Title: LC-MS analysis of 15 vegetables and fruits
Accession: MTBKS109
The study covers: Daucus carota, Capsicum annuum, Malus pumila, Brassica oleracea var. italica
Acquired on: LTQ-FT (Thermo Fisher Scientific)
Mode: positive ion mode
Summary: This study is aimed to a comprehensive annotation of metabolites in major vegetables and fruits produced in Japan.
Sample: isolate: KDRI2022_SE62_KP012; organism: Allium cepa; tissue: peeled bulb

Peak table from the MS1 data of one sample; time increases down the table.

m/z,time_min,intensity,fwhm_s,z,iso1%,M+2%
392.282,85.70,2.5e3,16,-,-,-
280.263,85.75,3.2e3,49,-,-,-
458.279,85.75,2.9e3,19,-,-,-
615.786,85.80,6.9e3,14,-,-,-
392.228,85.80,2.6e3,25,-,-,-
967.414,85.85,6.4e3,41,-,-,-
747.087,85.89,1.1e4,118,-,-,-
653.526,85.89,7.1e3,77,-,-,-
337.272,85.89,6.5e3,30,-,-,-
394.298,85.89,6.3e3,160,-,-,-
487.056,85.89,2.7e3,26,-,-,-
355.284,85.94,3.5e4,23,1,20,-
499.326,85.94,2.7e4,23,1,26,-
263.237,85.94,4.9e3,29,-,-,-
695.497,85.94,4.3e3,20,-,-,-
534.363,85.99,6.5e4,23,1,34,-
539.319,85.99,3.3e4,23,1,29,-
555.291,85.99,2.5e4,20,1,42,-
517.336,85.99,1.2e4,20,-,-,-
967.404,85.99,7.5e3,40,-,-,-
578.980,85.99,5.5e3,55,-,-,-
426.288,85.99,4.5e3,48,-,-,-
232.097,86.04,3.8e3,129,-,-,-
344.268,86.10,3.9e3,203,-,-,-
964.817,86.14,8.9e3,69,-,-,-
694.499,86.19,6.3e3,93,-,-,-
354.932,86.19,3.3e3,15,-,-,-
380.229,86.19,3.3e3,29,-,-,-
508.339,86.24,3.7e4,34,1,29,-
1124.121,86.24,4.8e3,24,-,-,-
315.195,86.28,7.4e3,21,-,-,-
627.158,86.28,3.8e3,41,-,-,-
466.262,86.28,3.3e3,33,-,-,-
412.252,86.28,3.2e3,36,-,-,-
962.239,86.33,9.5e3,58,-,-,-
686.201,86.33,4.7e3,29,-,-,-
355.324,86.33,3.8e3,28,-,-,-
436.253,86.38,3.4e3,56,-,-,-
613.689,86.56,5.3e3,118,-,-,-
372.275,86.56,3.8e3,60,-,-,-
